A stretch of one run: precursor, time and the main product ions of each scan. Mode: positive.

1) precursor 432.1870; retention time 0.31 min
136.0762; 999 | 165.0550; 928 | 182.0816; 756 | 123.0444; 251 | 147.0443; 164 |
119.0501; 128 | 137.0791; 107 | 157.0968; 91 | 166.0593; 87 | 183.0855; 70 |
245.1133; 48 | 342.1661; 42 | 202.1089; 37 | 185.0912; 32 | 148.0482; 25 |
91.0552; 21 | 124.0462; 20

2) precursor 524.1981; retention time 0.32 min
273.0943; 999 | 165.0552; 619 | 182.0817; 612 | 136.0760; 600 | 123.0454; 104 |
166.0580; 82 | 274.0995; 77 | 147.0445; 76 | 183.0837; 68 | 137.0791; 68 |
119.0498; 56 | 275.1079; 39 | 163.0604; 20

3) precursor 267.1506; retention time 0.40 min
129.1028; 999 | 84.0828; 557 | 226.1208; 178 | 209.0955; 152 | 130.1071; 138 |
139.0901; 100 | 184.1081; 96 | 86.0987; 91 | 157.0605; 87 | 210.0945; 70 |
111.0893; 52 | 227.1016; 52 | 165.0063; 50 | 152.1444; 47 | 60.0480; 47 |
154.0942; 39 | 167.0833; 37

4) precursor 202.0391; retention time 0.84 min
118.0657; 999 | 146.0602; 763 | 143.0725; 464 | 144.0796; 403 | 132.0793; 386 |
115.0538; 246 | 91.0564; 212 | 130.0665; 208 | 129.0206; 190 | 170.0605; 172 |
117.0583; 169 | 142.0631; 149 | 119.0502; 115 | 159.0902; 105 | 103.0575; 94 |
120.0569; 76 | 193.0147; 74 | 147.0447; 72 | 146.9964; 68 | 115.0227; 65 |
103.0264; 63 | 188.0748; 60 | 123.0393; 57 | 138.0242; 56 | 116.0290; 53 |
155.0328; 53 | 142.0293; 53

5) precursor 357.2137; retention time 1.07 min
129.1026; 999 | 245.1134; 881 | 209.0919; 668 | 86.0977; 585 | 226.1184; 410 |
184.1089; 328 | 84.0824; 220 | 183.1113; 140 | 243.1450; 131 | 208.1073; 98 |
198.1244; 92 | 70.0680; 91 | 227.1204; 85 | 139.0877; 73 | 225.1355; 73 |
199.1803; 72 | 246.1156; 63 | 87.1013; 58 | 156.1144; 50 | 141.1030; 49 |
130.1064; 47 | 211.1094; 47 | 138.0910; 47 | 69.0707; 46 | 179.1177; 46 |
210.0956; 46 | 185.1110; 36 | 228.1356; 36 | 339.2063; 35 | 87.0570; 35 |
254.1533; 33 | 111.0941; 32 | 191.0806; 30 | 148.0647; 30 | 226.1554; 30 |
157.1340; 30

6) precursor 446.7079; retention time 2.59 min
129.1028; 999 | 84.0819; 245 | 102.0563; 209 | 181.0604; 197 | 84.0464; 196 |
148.0600; 194 | 205.0973; 193 | 130.0516; 148 | 104.0538; 134 | 201.1231; 130 |
167.0817; 125 | 199.0715; 119 | 195.1146; 117 | 130.1061; 109 | 242.1844; 107 |
86.0979; 106 | 245.0777; 106 | 217.0808; 90 | 285.1548; 74 | 389.1520; 74 |
101.0722; 72 | 222.1241; 70 | 227.0654; 69 | 257.1599; 67 | 239.1526; 65 |
155.0838; 61 | 146.1273; 59 | 184.1081; 58 | 214.1019; 49 | 295.1743; 48 |
240.1334; 47 | 312.1564; 45 | 156.1020; 44 | 194.1306; 41 | 139.0533; 37 |
370.2456; 35

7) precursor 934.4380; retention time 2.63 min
934.4377; 999 | 746.3572; 556 | 787.3842; 465 | 500.2328; 386 | 688.3175; 363 |
599.2982; 362 | 670.3013; 361 | 747.3639; 284 | 769.3754; 276 | 282.1440; 246 |
429.2008; 234 | 401.2032; 202 | 788.3870; 194 | 617.2722; 191 | 600.3040; 151 |
302.1344; 145 | 689.3178; 139 | 470.2232; 137 | 300.1563; 133 | 501.2367; 119 |
671.3061; 106 | 751.3750; 104 | 447.2103; 98 | 652.2933; 94 | 411.1870; 93 |
199.1097; 92 | 264.1366; 83 | 488.2386; 80 | 653.2934; 80 | 581.2707; 74 |
770.3702; 73 | 482.2239; 71 | 387.1877; 70 | 171.1124; 64 | 916.4218; 64 |
548.2592; 61

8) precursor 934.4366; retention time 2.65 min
934.4368; 999 | 746.3570; 655 | 688.3121; 438 | 500.2357; 403 | 787.3848; 379 |
429.1989; 329 | 747.3593; 306 | 670.3044; 289 | 769.3748; 234 | 599.3038; 233 |
282.1459; 197 | 617.2777; 185 | 599.2701; 170 | 788.3837; 165 | 689.3174; 161 |
671.3074; 140 | 652.2939; 138 | 300.1544; 124 | 581.2602; 121 | 401.2029; 120 |
470.2241; 119 | 302.1351; 112 | 501.2412; 102 | 411.1884; 98 | 199.1073; 97 |
600.3042; 96 | 770.3723; 96 | 751.3628; 95 | 548.2544; 83 | 452.2143; 76 |
600.2762; 76 | 482.2206; 73 | 264.1345; 71 | 752.3569; 68 | 618.2814; 65 |
653.2930; 65

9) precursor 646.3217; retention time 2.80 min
644.3747; 999 | 527.2932; 482 | 244.0916; 160 | 528.3008; 114 | 175.1208; 109 |
172.1080; 109 | 226.1190; 95 | 644.0093; 93 | 482.2399; 87 | 411.2005; 78 |
155.0829; 77 | 340.1591; 75 | 212.1025; 67 | 357.1762; 61 | 311.1838; 59 |
181.0984; 56 | 465.2922; 50 | 271.1791; 50 | 115.0894; 49 | 70.0675; 47 |
255.1458; 47 | 406.2119; 42 | 454.2497; 42 | 518.2690; 40 | 515.3318; 40 |
464.2281; 40 | 295.1477; 39 | 339.1753; 38 | 626.3612; 35 | 229.1297; 35 |
642.3237; 35 | 226.0846; 34 | 86.0979; 34 | 366.1764; 33 | 383.2024; 32 |
637.8168; 31

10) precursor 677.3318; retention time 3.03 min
187.1444; 999 | 215.1390; 738 | 431.2137; 531 | 217.0820; 359 | 247.1286; 287 |
316.1511; 248 | 530.2824; 226 | 463.2029; 211 | 173.1290; 203 | 677.3347; 200 |
413.2020; 171 | 316.1847; 164 | 502.2857; 149 | 512.2733; 131 | 188.1474; 121 |
187.1079; 117 | 148.0606; 113 | 215.1037; 110 | 432.2174; 104 | 216.1414; 93 |
298.1741; 68 | 531.2853; 68 | 330.1648; 66 | 288.1575; 66 | 150.0583; 64 |
399.1870; 63 | 362.1544; 62 | 417.1980; 61 | 659.3260; 60 | 464.2043; 49 |
312.1586; 48 | 298.1410; 48 | 445.1930; 47 | 129.0666; 46 | 189.0861; 45 |
414.2064; 45

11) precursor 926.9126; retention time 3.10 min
274.0924; 999 | 292.1037; 341 | 905.4926; 220 | 329.1832; 173 | 275.0964; 159 |
204.0861; 156 | 167.0350; 155 | 906.4981; 134 | 197.0446; 134 | 529.2991; 114 |
770.4028; 105 | 788.4175; 104 | 256.0805; 102 | 699.3651; 98 | 179.0353; 85 |
186.0763; 76 | 771.4044; 68 | 428.2522; 67 | 215.0563; 61 | 598.3190; 61 |
717.3766; 60 | 214.0718; 60 | 232.0818; 58 | 126.0567; 56 | 121.0292; 53 |
228.1365; 52 | 495.1792; 51 | 530.3002; 43 | 196.0598; 42 | 752.3898; 42 |
293.1073; 40 | 144.0665; 38 | 138.0546; 36 | 681.3525; 36 | 478.2545; 34 |
330.1810; 33

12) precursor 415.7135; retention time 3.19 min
272.1354; 999 | 315.1788; 528 | 403.1749; 502 | 375.1807; 367 | 200.1036; 152 |
273.1373; 150 | 255.1077; 144 | 84.0457; 132 | 227.1141; 120 | 201.0877; 114 |
183.1253; 111 | 200.1505; 107 | 70.0671; 103 | 213.0876; 98 | 183.1478; 90 |
316.1791; 80 | 404.1775; 73 | 376.1837; 72 | 112.0871; 65 | 101.0730; 64 |
188.0927; 57 | 358.1573; 56 | 386.1487; 41 | 202.0903; 40 | 104.0538; 38 |
377.1823; 38 | 129.1039; 34 | 157.1085; 33 | 90.0565; 31 | 155.0815; 28 |
212.1017; 27 | 167.0822; 24 | 195.0755; 24 | 141.1027; 24 | 405.1740; 22 |
185.0944; 21

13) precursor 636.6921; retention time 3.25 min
157.1336; 999 | 133.0614; 767 | 86.0977; 495 | 583.8116; 366 | 246.1450; 273 |
444.2426; 236 | 185.1286; 235 | 199.1074; 231 | 584.3135; 215 | 181.0975; 205 |
626.3533; 194 | 171.1134; 181 | 129.1029; 162 | 632.3408; 146 | 70.0671; 127 |
226.1547; 122 | 187.1442; 121 | 626.8568; 108 | 231.0978; 106 | 215.1391; 102 |
519.2922; 101 | 229.1157; 98 | 294.1789; 95 | 574.8045; 91 | 632.8408; 84 |
126.0540; 84 | 427.2186; 79 | 158.1361; 76 | 323.2075; 75 | 591.8247; 72 |
584.8153; 71

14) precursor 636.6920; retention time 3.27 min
157.1335; 999 | 133.0607; 685 | 86.0978; 508 | 583.8126; 332 | 181.0977; 272 |
246.1449; 272 | 444.2448; 258 | 185.1285; 239 | 226.1549; 217 | 129.1020; 196 |
70.0669; 187 | 584.3109; 181 | 171.1133; 171 | 199.1084; 165 | 187.1449; 150 |
626.3563; 142 | 294.1825; 139 | 632.3415; 132 | 158.1370; 125 | 229.1183; 123 |
626.8598; 121 | 427.2252; 101 | 323.2058; 100 | 591.8237; 95 | 451.3050; 92 |
215.1393; 90 | 84.0831; 88 | 519.2875; 83 | 574.8046; 80 | 584.8183; 80 |
631.3483; 80 | 569.8160; 79 | 632.8431; 79 | 450.2606; 77 | 312.1913; 77 |
126.0559; 75

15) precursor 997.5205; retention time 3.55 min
569.2934; 999 | 997.5201; 427 | 570.2959; 301 | 656.3244; 223 | 865.4682; 150 |
437.2402; 108 | 324.1549; 108 | 657.3276; 80 | 866.4724; 73 | 472.2415; 57 |
752.3804; 56 | 571.2980; 56 | 526.2873; 48 | 552.2691; 48 | 524.2726; 46 |
785.3689; 43 | 455.2145; 42 | 429.2352; 40 | 185.1644; 39 | 213.1598; 38 |
411.1890; 37 | 508.2783; 34 | 411.2194; 29 | 409.2468; 29 | 342.2016; 28 |
753.3887; 27 | 867.4736; 25 | 438.2464; 23 | 185.0927; 22 | 979.5106; 22 |
551.2820; 21 | 653.3153; 20

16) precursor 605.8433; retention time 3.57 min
183.1491; 999 | 520.7896; 584 | 211.1440; 502 | 312.1913; 393 | 521.2912; 385 |
143.1183; 252 | 268.1658; 129 | 171.1136; 127 | 365.2019; 122 | 70.0671; 116 |
521.7979; 102 | 415.7228; 97 | 199.1078; 96 | 184.1530; 95 | 511.7839; 88 |
215.1382; 82 | 212.1470; 78 | 86.0983; 76 | 600.3457; 69 | 294.1830; 66 |
416.2227; 61 | 313.1935; 60 | 401.1748; 60 | 187.1459; 56 | 418.2054; 55 |
512.2855; 55 | 531.2900; 54 | 181.0969; 46 | 365.7018; 39 | 244.1264; 37 |
282.1472; 34 | 522.2934; 33 | 287.1364; 33 | 601.3571; 28 | 197.1268; 28 |
406.7217; 27

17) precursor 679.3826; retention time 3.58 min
244.1294; 999 | 147.0764; 189 | 245.1315; 153 | 652.3688; 92 | 652.8689; 71 |
230.1387; 64 | 637.8638; 59 | 227.1031; 54 | 637.3640; 50 | 129.1016; 35 |
309.1431; 33 | 216.1354; 31 | 440.2507; 30 | 643.3660; 28 | 653.3693; 27 |
130.0493; 25 | 183.1496; 25 | 211.1421; 23 | 291.1334; 21 | 537.3700; 21 |
251.1378; 20

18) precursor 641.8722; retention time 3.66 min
244.1295; 999 | 147.0770; 214 | 173.1288; 136 | 245.1319; 119 | 201.1233; 74 |
227.1030; 62 | 216.0984; 42 | 130.0507; 42 | 216.1345; 39 | 503.2459; 33 |
129.1027; 29 | 631.3404; 28 | 440.2498; 27 | 70.0673; 27 | 303.1308; 24 |
416.2132; 21 | 398.2035; 21

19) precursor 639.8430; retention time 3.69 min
244.1294; 999 | 147.0764; 238 | 173.1290; 118 | 245.1316; 104 | 201.1243; 92 |
227.1017; 70 | 130.0530; 60 | 129.1025; 50 | 503.2452; 45 | 216.0975; 40 |
303.1320; 37 | 631.3391; 37 | 86.0982; 37 | 101.0725; 37 | 245.1860; 35 |
531.8004; 35 | 70.0667; 35 | 288.1552; 33 | 197.1271; 30 | 431.2280; 29 |
440.2507; 28 | 409.7141; 27 | 530.2888; 27 | 516.7996; 27 | 310.2143; 26 |
394.7031; 24 | 470.7707; 23 | 216.1317; 22 | 512.2797; 22 | 504.2549; 21 |
305.1819; 21 | 395.2051; 20

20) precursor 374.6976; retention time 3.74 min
136.0763; 999 | 181.0974; 289 | 292.1302; 169 | 137.0785; 120 | 86.0988; 95 |
275.1035; 88 | 227.1030; 72 | 147.0444; 71 | 258.0771; 65 | 132.1039; 63 |
119.0486; 61 | 169.1358; 61 | 202.0870; 48 | 110.0732; 48 | 338.1397; 40 |
70.0666; 35 | 360.1206; 34 | 258.1082; 33 | 116.0722; 33 | 84.0459; 31 |
260.0781; 30 | 337.1566; 30 | 101.0705; 30 | 241.0852; 30 | 293.1295; 29 |
213.0863; 27 | 230.0829; 25 | 181.0617; 24 | 209.0939; 21 | 129.0674; 21 |
211.1154; 21 | 355.1606; 21 | 164.0685; 20

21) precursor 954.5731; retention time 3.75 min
954.5734; 999 | 204.0901; 40 | 244.1290; 25 | 328.2254; 25 | 384.1869; 24 |
327.2079; 22 | 212.1025; 21

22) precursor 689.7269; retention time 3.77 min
244.1287; 999 | 243.1325; 469 | 386.2031; 427 | 129.1024; 392 | 240.1347; 356 |
239.1496; 328 | 243.1110; 327 | 132.1007; 247 | 226.0824; 233 | 245.1323; 232 |
399.2022; 231 | 147.0762; 230 | 173.1295; 229 | 229.1011; 219 | 197.1293; 191 |
372.1526; 176 | 371.1947; 175 | 351.1673; 173 | 226.1170; 168 | 369.1786; 158 |
227.1039; 153 | 340.1328; 153 | 684.3558; 152 | 132.0771; 152 | 86.0985; 146 |
342.1819; 142 | 504.2420; 140 | 258.1097; 137 | 257.1586; 136 | 354.2113; 130 |
201.1099; 128 | 597.2742; 126 | 355.1259; 122 | 368.1942; 121 | 503.2478; 117 |
389.2028; 116

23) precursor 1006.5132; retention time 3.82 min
1006.5106; 999 | 641.3187; 348 | 825.4403; 250 | 372.1548; 176 | 624.2949; 171 |
754.3954; 163 | 512.2769; 155 | 826.4390; 148 | 485.2316; 142 | 243.1054; 132 |
556.2711; 112 | 642.3238; 104 | 713.3526; 96 | 471.2173; 92 | 737.3820; 92 |
726.4081; 83 | 371.1949; 78 | 384.2218; 76 | 623.3167; 72 | 528.2380; 71 |
478.2248; 70 | 988.4973; 70 | 399.2127; 69 | 899.4540; 69 | 827.4528; 68 |
513.2786; 65 | 426.2000; 64 | 712.3607; 62 | 755.4071; 62 | 274.0907; 60 |
613.2972; 60 | 726.3726; 58 | 989.4932; 56 | 442.2286; 56 | 808.4487; 55 |
655.3476; 54

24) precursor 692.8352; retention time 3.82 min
136.0749; 999 | 227.1127; 238 | 250.1180; 173 | 345.1415; 169 | 244.1381; 149 |
527.2863; 146 | 601.2781; 113 | 591.2856; 111 | 182.0796; 106 | 407.2015; 100 |
165.0535; 99 | 379.2076; 84 | 143.1172; 79 | 137.0784; 78 | 86.0973; 77 |
233.0907; 69 | 601.7795; 67 | 405.7076; 62 | 278.1117; 59 | 185.0906; 57 |
119.0503; 55 | 285.1524; 54 | 405.1735; 51 | 129.1028; 47 | 348.1563; 47 |
243.1066; 47 | 592.2855; 45 | 157.0981; 45 | 243.1298; 43 | 245.0907; 42 |
369.1750; 42 | 406.1860; 41 | 240.1311; 41 | 563.2905; 40 | 171.1116; 39 |
613.2540; 39

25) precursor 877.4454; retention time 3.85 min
302.1685; 999 | 284.1589; 705 | 877.4462; 537 | 397.2421; 527 | 173.1279; 480 |
631.3259; 423 | 730.3909; 395 | 516.2990; 374 | 215.1375; 368 | 431.2118; 360 |
498.2875; 353 | 613.3170; 342 | 201.1200; 335 | 463.2012; 320 | 415.2522; 305 |
712.3758; 284 | 247.1299; 281 | 316.1494; 239 | 677.3257; 208 | 187.1449; 193 |
702.4002; 187 | 713.3862; 183 | 517.3073; 174 | 632.3288; 170 | 303.1736; 169 |
530.2824; 165 | 385.2073; 141 | 316.1847; 140 | 731.3989; 139 | 576.2845; 138 |
401.2348; 135 | 330.1624; 132 | 387.2583; 123 | 234.1050; 114 | 488.3052; 113 |
298.1859; 113

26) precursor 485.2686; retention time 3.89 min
284.1253; 999 | 228.1351; 568 | 155.0832; 457 | 148.0616; 322 | 397.2096; 268 |
369.2146; 187 | 256.1289; 176 | 86.0977; 166 | 285.1286; 164 | 183.1145; 155 |
130.0509; 152 | 200.1400; 132 | 247.1294; 121 | 211.1095; 120 | 102.0566; 93 |
127.0880; 82 | 327.2048; 80 | 72.0831; 75 | 229.1382; 72 | 398.2109; 70 |
197.1297; 63 | 282.1826; 57 | 84.0463; 57 | 383.1922; 54 | 156.0855; 54 |
185.1661; 47 | 300.1545; 44 | 468.2825; 41 | 187.0724; 38 | 186.1254; 36 |
254.1513; 35 | 351.2043; 35 | 215.1399; 33 | 70.0681; 32 | 141.1043; 32 |
370.2170; 29

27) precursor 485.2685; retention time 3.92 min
284.1251; 999 | 228.1354; 620 | 155.0828; 470 | 148.0609; 343 | 397.2097; 297 |
86.0983; 218 | 256.1295; 204 | 369.2120; 189 | 285.1279; 184 | 211.1091; 159 |
183.1129; 143 | 200.1414; 139 | 102.0568; 118 | 130.0501; 117 | 247.1294; 112 |
229.1359; 87 | 327.2080; 72 | 127.0884; 72 | 197.1292; 72 | 383.1964; 68 |
70.0683; 67 | 398.2175; 63 | 282.1815; 61 | 72.0837; 60 | 370.2174; 52 |
84.0458; 50 | 141.1013; 49 | 300.1582; 44 | 243.0888; 38 | 215.1390; 37 |
213.1600; 35 | 156.0858; 34 | 186.1245; 30 | 351.2094; 30 | 257.1341; 29 |
481.2795; 29

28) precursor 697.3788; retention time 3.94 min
648.3905; 999 | 648.8940; 841 | 697.3793; 653 | 201.1249; 584 | 491.7895; 239 |
649.3917; 232 | 534.3334; 211 | 175.1199; 195 | 86.0976; 191 | 477.7922; 172 |
229.1200; 155 | 628.4188; 149 | 590.8769; 148 | 534.8353; 133 | 492.2910; 132 |
639.8798; 124 | 500.3542; 121 | 591.3814; 107 | 387.2722; 105 | 539.3233; 104 |
640.3824; 88 | 288.2028; 87 | 478.2957; 78 | 202.1292; 72 | 639.3903; 69 |
311.2086; 66 | 226.1211; 61 | 629.4142; 60 | 526.7789; 55 | 271.1777; 53 |
595.8715; 51 | 591.8836; 50 | 129.1033; 49 | 198.1243; 49 | 649.8973; 47 |
492.7933; 46

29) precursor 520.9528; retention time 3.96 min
217.1332; 999 | 129.1024; 964 | 227.1039; 944 | 199.1081; 617 | 120.0814; 563 |
70.0675; 335 | 245.1303; 335 | 143.1194; 298 | 326.1682; 258 | 240.1346; 252 |
186.1249; 215 | 171.1115; 178 | 133.0595; 167 | 84.0825; 151 | 462.2310; 149 |
315.1681; 136 | 72.0836; 126 | 473.2381; 121 | 218.1326; 116 | 136.0751; 111 |
327.1751; 110 | 507.7877; 109 | 200.1114; 106 | 443.2690; 105 | 246.1324; 101 |
226.1579; 99 | 201.1136; 93 | 232.1322; 93 | 229.1217; 91 | 141.1023; 90 |
374.1749; 88 | 471.2295; 88 | 258.1429; 86 | 357.2097; 85 | 263.1381; 80 |
463.2327; 80

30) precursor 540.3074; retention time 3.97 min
215.1388; 999 | 200.1395; 759 | 155.1177; 243 | 308.1974; 193 | 409.2459; 182 |
183.1127; 153 | 86.0980; 151 | 183.1497; 149 | 537.3012; 148 | 211.1429; 130 |
391.2342; 126 | 141.1024; 122 | 228.1339; 114 | 216.1419; 110 | 70.0667; 105 |
201.1422; 97 | 195.1125; 79 | 294.1805; 76 | 312.1921; 75 | 230.1134; 68 |
427.2142; 65 | 426.2689; 63 | 126.0548; 63 | 365.2203; 59 | 410.2491; 55 |
509.3076; 54 | 167.1199; 50 | 169.1339; 49 | 519.2936; 48 | 280.2004; 46 |
523.2861; 45 | 538.3051; 44 | 126.0911; 43 | 440.2521; 43 | 316.1852; 42 |
325.1818; 37

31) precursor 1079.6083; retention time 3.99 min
852.4802; 999 | 1079.6073; 939 | 853.4819; 445 | 791.4386; 365 | 865.4759; 345 |
638.3512; 343 | 792.4406; 198 | 866.4801; 180 | 854.4855; 142 | 308.1967; 137 |
639.3536; 132 | 764.4246; 115 | 537.3015; 99 | 620.3417; 98 | 636.3710; 89 |
200.1389; 86 | 834.4697; 68 | 325.1831; 65 | 228.1344; 61 | 867.4760; 59 |
409.2421; 58 | 847.4611; 53 | 848.4562; 49 | 215.1382; 49 | 535.3233; 48 |
793.4445; 48 | 765.4370; 48 | 855.4926; 45 | 1062.5931; 43 | 1061.5950; 39 |
640.3523; 38 | 755.4305; 37 | 545.2939; 36 | 621.3372; 33 | 410.2531; 33 |
746.4236; 32

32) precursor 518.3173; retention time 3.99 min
159.1129; 999 | 187.1078; 565 | 219.1336; 371 | 201.1232; 220 | 173.1286; 208 |
188.0715; 172 | 86.0984; 156 | 300.1922; 155 | 160.1172; 107 | 132.1010; 71 |
188.1099; 67 | 332.2155; 65 | 146.0593; 57 | 205.0982; 56 | 387.2219; 55 |
202.1259; 48 | 314.2058; 47 | 220.1356; 40 | 114.0915; 40 | 129.1015; 34 |
183.1507; 31 | 189.0727; 29 | 174.1299; 28 | 301.1917; 28 | 255.1691; 26 |
229.1168; 26 | 217.1320; 25 | 369.2096; 24 | 333.2190; 24 | 72.0828; 23 |
282.1833; 22 | 155.1161; 22 | 246.1352; 22 | 500.3079; 20 | 312.1540; 20

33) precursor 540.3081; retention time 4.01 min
215.1389; 999 | 200.1397; 719 | 308.1963; 182 | 155.1179; 181 | 409.2448; 179 |
183.1125; 179 | 537.3010; 178 | 183.1493; 171 | 141.1017; 143 | 216.1422; 142 |
70.0673; 138 | 391.2324; 132 | 312.1896; 111 | 211.1468; 103 | 201.1441; 103 |
86.0993; 83 | 228.1338; 80 | 195.1122; 80 | 230.1111; 77 | 426.2691; 76 |
316.1900; 73 | 509.3053; 62 | 365.2195; 58 | 519.2930; 57 | 129.1023; 55 |
126.0560; 54 | 538.3040; 53 | 199.1046; 51 | 226.1561; 49 | 212.1042; 48 |
169.1350; 47 | 294.1760; 47 | 263.1397; 45 | 171.1129; 44 | 440.2519; 42 |
231.1183; 41

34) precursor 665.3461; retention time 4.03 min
233.1287; 999 | 261.1228; 684 | 120.0810; 529 | 233.1632; 382 | 187.1077; 361 |
424.1851; 334 | 495.2235; 283 | 129.1026; 271 | 405.2107; 264 | 136.0757; 241 |
425.1909; 153 | 200.1394; 146 | 535.2712; 141 | 623.3135; 140 | 261.1567; 138 |
262.1248; 135 | 234.1302; 131 | 624.3170; 108 | 405.7142; 102 | 70.0677; 87 |
363.2025; 76 | 535.7706; 76 | 496.2239; 70 | 327.1354; 66 | 315.2032; 65 |
358.1766; 65 | 121.0836; 60 | 86.0979; 59 | 234.1686; 59 | 188.1125; 56 |
235.1142; 55 | 342.1811; 49 | 398.1691; 48 | 521.2368; 47 | 467.2258; 47 |
549.3003; 47

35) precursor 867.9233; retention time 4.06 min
243.1084; 999 | 390.1762; 702 | 129.1024; 426 | 187.1082; 381 | 261.1228; 349 |
233.1276; 320 | 244.1276; 310 | 424.1857; 291 | 351.1293; 256 | 840.4052; 242 |
840.9063; 232 | 495.2217; 232 | 498.1978; 231 | 321.1188; 228 | 623.3171; 223 |
369.1399; 220 | 468.1864; 206 | 503.2603; 199 | 315.2018; 182 | 825.9000; 179 |
226.0807; 173 | 391.1788; 170 | 136.0754; 168 | 841.4071; 164 | 581.2690; 161 |
611.2814; 159 | 132.0761; 152 | 825.3978; 149 | 333.1202; 142 | 809.4169; 138 |
200.1384; 128 | 373.1510; 128 | 755.3358; 125 | 521.2397; 116 | 343.1629; 114 |
826.4056; 112

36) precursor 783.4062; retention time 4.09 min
243.1084; 999 | 390.1766; 747 | 261.1225; 363 | 244.1273; 284 | 132.0772; 279 |
424.1851; 260 | 233.1280; 245 | 226.0816; 227 | 187.1076; 197 | 495.2225; 196 |
623.3164; 180 | 129.1026; 158 | 503.2607; 132 | 373.1501; 123 | 136.0757; 118 |
391.1787; 117 | 120.0810; 110 | 217.1332; 107 | 315.2016; 92 | 245.1285; 89 |
755.3380; 84 | 235.1434; 76 | 215.1128; 73 | 652.3405; 72 | 209.0554; 67 |
652.8418; 66 | 521.2413; 65 | 263.1389; 64 | 684.2993; 60 | 345.1547; 55 |
363.2012; 54 | 425.1899; 52 | 624.3184; 52 | 200.1390; 51 | 358.1750; 49 |
147.0766; 47

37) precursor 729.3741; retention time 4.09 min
248.1383; 999 | 276.1337; 722 | 261.1228; 698 | 233.1276; 636 | 187.1071; 561 |
231.1121; 452 | 129.1023; 438 | 389.2177; 433 | 424.1858; 418 | 623.3162; 281 |
495.2221; 268 | 136.0754; 177 | 258.1217; 167 | 371.2066; 159 | 249.1411; 144 |
120.0811; 139 | 372.1931; 132 | 720.8715; 131 | 390.2218; 129 | 234.1309; 120 |
624.3201; 119 | 230.1278; 118 | 425.1880; 117 | 262.1255; 116 | 720.3672; 116 |
200.1402; 114 | 315.2012; 113 | 203.1181; 111 | 521.2368; 107 | 186.0922; 99 |
277.1369; 96 | 535.2684; 93 | 496.2257; 92 | 405.2111; 88 | 363.2008; 84 |
259.1061; 80

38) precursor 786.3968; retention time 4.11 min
243.1083; 999 | 390.1779; 739 | 261.1236; 485 | 244.1280; 401 | 132.0773; 291 |
424.1866; 284 | 233.1282; 268 | 187.1078; 244 | 226.0824; 241 | 129.1028; 186 |
217.1335; 179 | 391.1781; 162 | 495.2213; 160 | 136.0759; 159 | 503.2611; 155 |
623.3175; 151 | 245.1291; 135 | 373.1510; 129 | 120.0824; 109 | 315.2021; 102 |
425.1907; 95 | 235.1441; 95 | 263.1378; 90 | 215.1138; 84 | 262.1263; 81 |
147.0775; 80 | 755.3406; 77 | 652.3400; 75 | 363.2016; 71 | 496.2280; 60 |
684.3000; 60 | 209.0546; 59 | 234.1322; 58 | 70.0669; 56 | 521.2389; 56 |
624.3206; 55

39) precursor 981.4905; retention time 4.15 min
326.2083; 999 | 653.3609; 474 | 187.1080; 318 | 453.2449; 300 | 954.4802; 286 |
654.3640; 216 | 635.3511; 209 | 978.5620; 206 | 129.1019; 205 | 340.1620; 189 |
954.9767; 183 | 809.4135; 176 | 953.9680; 174 | 979.5616; 166 | 560.2476; 144 |
838.4081; 142 | 327.2100; 141 | 578.2560; 133 | 315.2060; 125 | 707.3153; 118 |
261.1244; 118 | 226.1202; 116 | 454.2475; 112 | 424.1911; 106 | 725.3248; 106 |
623.3148; 104 | 561.2494; 101 | 540.2770; 99 | 549.2969; 92 | 695.3137; 92 |
229.1545; 91 | 636.3526; 91 | 938.9711; 89 | 839.4117; 83 | 939.9665; 82 |
778.4344; 80

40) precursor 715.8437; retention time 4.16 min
212.1036; 999 | 183.1501; 943 | 148.0619; 846 | 235.0933; 749 | 502.2520; 711 |
605.2585; 709 | 534.2184; 433 | 70.0665; 377 | 690.3480; 351 | 292.1170; 307 |
274.1060; 303 | 606.2582; 286 | 713.3481; 278 | 256.1291; 256 | 268.1654; 245 |
141.1034; 239 | 185.0919; 236 | 309.1561; 213 | 700.3328; 207 | 211.1433; 193 |
169.0968; 188 | 217.0837; 185 | 401.1825; 177 | 184.1555; 174 | 201.1231; 165 |
167.0799; 160 | 465.7220; 159 | 304.1669; 154 | 355.1998; 154 | 547.7794; 152 |
556.2972; 145 | 647.3071; 144 | 587.2429; 143 | 629.2985; 137 | 516.2102; 135 |
145.0590; 133

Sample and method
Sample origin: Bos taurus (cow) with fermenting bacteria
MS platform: maXis
Extract: ethanol-water (19:1)
Method: C18 reverse phase, positive ESI, maXis Impact
Brand: Sun Valley Dairy
Material: yogurt
Data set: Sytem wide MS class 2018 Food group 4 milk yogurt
